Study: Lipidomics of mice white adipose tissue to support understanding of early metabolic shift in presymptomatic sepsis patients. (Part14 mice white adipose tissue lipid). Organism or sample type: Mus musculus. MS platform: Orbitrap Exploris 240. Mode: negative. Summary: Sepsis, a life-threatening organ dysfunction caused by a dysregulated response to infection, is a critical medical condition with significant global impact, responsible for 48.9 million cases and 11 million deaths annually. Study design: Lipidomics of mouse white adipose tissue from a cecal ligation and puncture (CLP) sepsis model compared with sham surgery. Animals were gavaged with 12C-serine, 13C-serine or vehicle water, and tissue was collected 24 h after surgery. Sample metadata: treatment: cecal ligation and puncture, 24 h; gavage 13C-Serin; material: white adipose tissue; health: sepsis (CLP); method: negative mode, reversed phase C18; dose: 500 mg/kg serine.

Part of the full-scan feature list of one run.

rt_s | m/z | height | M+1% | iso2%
40 | 349.916 | 2.1e5 | - | -
42 | 610.015 | 1.5e5 | 56 | -
42 | 219.845 | 4.5e5 | - | -
42 | 321.059 | 3.1e5 | - | -
42 | 221.842 | 2.9e5 | - | -
42 | 407.940 | 1.6e5 | - | -
43 | 203.065 | 3.3e5 | - | -
43 | 439.922 | 2.7e5 | - | -
43 | 441.919 | 2.4e5 | - | -
43 | 401.950 | 2.0e5 | - | -
43 | 210.884 | 3.3e5 | - | -
43 | 400.859 | 2.7e5 | - | -
43 | 471.056 | 2.2e5 | - | -
43 | 212.882 | 2.0e5 | - | -
43 | 398.862 | 1.6e5 | - | -
43 | 433.006 | 1.4e5 | - | -
44 | 299.043 | 1.1e6 | - | -
44 | 323.969 | 9.5e5 | - | -
44 | 325.967 | 6.0e5 | - | -
44 | 304.958 | 4.4e5 | - | -
44 | 493.242 | 4.4e5 | 33 | -
44 | 261.070 | 4.2e5 | - | -
44 | 569.209 | 3.6e5 | - | -
44 | 469.058 | 3.5e5 | - | -
44 | 267.096 | 3.5e5 | - | -
44 | 558.119 | 3.2e5 | - | -
44 | 351.034 | 2.8e5 | - | -
44 | 379.069 | 2.1e5 | - | -
44 | 488.237 | 2.0e5 | - | -
44 | 353.031 | 1.6e5 | - | -
45 | 311.169 | 8.6e5 | - | -
45 | 325.184 | 8.1e5 | 20 | -
45 | 315.058 | 7.1e5 | - | -
45 | 267.002 | 7.0e5 | - | -
45 | 351.074 | 6.4e5 | - | -
45 | 397.003 | 5.7e5 | - | -
45 | 529.165 | 5.7e5 | 31 | -
45 | 395.005 | 5.6e5 | - | -
45 | 339.200 | 5.6e5 | - | -
45 | 374.244 | 4.9e5 | - | -
45 | 373.045 | 4.9e5 | 28 | -
45 | 420.250 | 4.8e5 | - | -
45 | 295.091 | 4.6e5 | - | -
45 | 548.090 | 3.5e5 | - | -
45 | 299.027 | 2.9e5 | - | -
45 | 277.184 | 2.6e5 | - | -
45 | 269.000 | 2.3e5 | - | -
45 | 317.037 | 2.3e5 | - | -
45 | 203.074 | 2.2e5 | - | -
45 | 259.924 | 2.1e5 | - | -
45 | 291.200 | 1.8e5 | - | -
45 | 513.940 | 1.8e5 | - | -
45 | 310.870 | 1.7e5 | - | -
45 | 418.894 | 1.6e5 | - | -
45 | 248.900 | 1.4e5 | - | -
45 | 226.007 | 7.9e5 | - | -
45 | 321.982 | 7.3e5 | 25 | 16
45 | 203.087 | 7.1e5 | - | -
45 | 435.173 | 6.5e5 | - | -
45 | 240.059 | 6.1e5 | - | -
45 | 404.150 | 6.1e5 | - | -
45 | 421.226 | 5.9e5 | 30 | -
45 | 661.250 | 4.6e5 | - | -
45 | 241.057 | 4.2e5 | - | -
45 | 436.972 | 2.9e5 | - | -
45 | 487.112 | 2.8e5 | - | -
45 | 502.859 | 2.7e5 | - | -
45 | 384.949 | 2.1e5 | - | -
45 | 201.071 | 2.1e5 | - | -
45 | 459.202 | 2.0e5 | - | -
45 | 542.057 | 1.9e5 | - | -
45 | 677.221 | 1.6e5 | - | -
45 | 375.024 | 1.5e5 | - | -
45 | 227.494 | 1.4e5 | - | -
46 | 503.084 | 9.6e5 | 42 | 26
46 | 530.042 | 6.7e5 | 47 | -
46 | 265.148 | 6.2e5 | - | -
46 | 227.004 | 5.2e5 | - | -
46 | 405.011 | 5.1e5 | 24 | -
46 | 338.984 | 4.8e5 | - | -
46 | 459.980 | 4.5e5 | - | -
46 | 578.032 | 3.8e5 | - | -
46 | 475.197 | 3.7e5 | - | -
46 | 434.872 | 2.8e5 | - | -
46 | 670.251 | 2.1e5 | - | -
46 | 564.830 | 1.5e5 | - | -
47 | 381.987 | 9.4e5 | 24 | -
47 | 423.935 | 9.1e5 | 32 | 47
47 | 261.114 | 6.9e5 | 19 | -
47 | 431.027 | 6.8e5 | 38 | -
47 | 365.090 | 5.9e5 | 22 | -
47 | 608.036 | 5.0e5 | 55 | 38
47 | 449.951 | 4.0e5 | - | -
47 | 398.035 | 2.6e5 | - | -
47 | 476.011 | 2.2e5 | - | -
47 | 400.972 | 2.2e5 | - | -
47 | 293.177 | 2.1e5 | - | -
47 | 339.992 | 1.7e5 | - | -
47 | 387.959 | 1.4e5 | - | -
47 | 502.137 | 1.4e5 | - | -
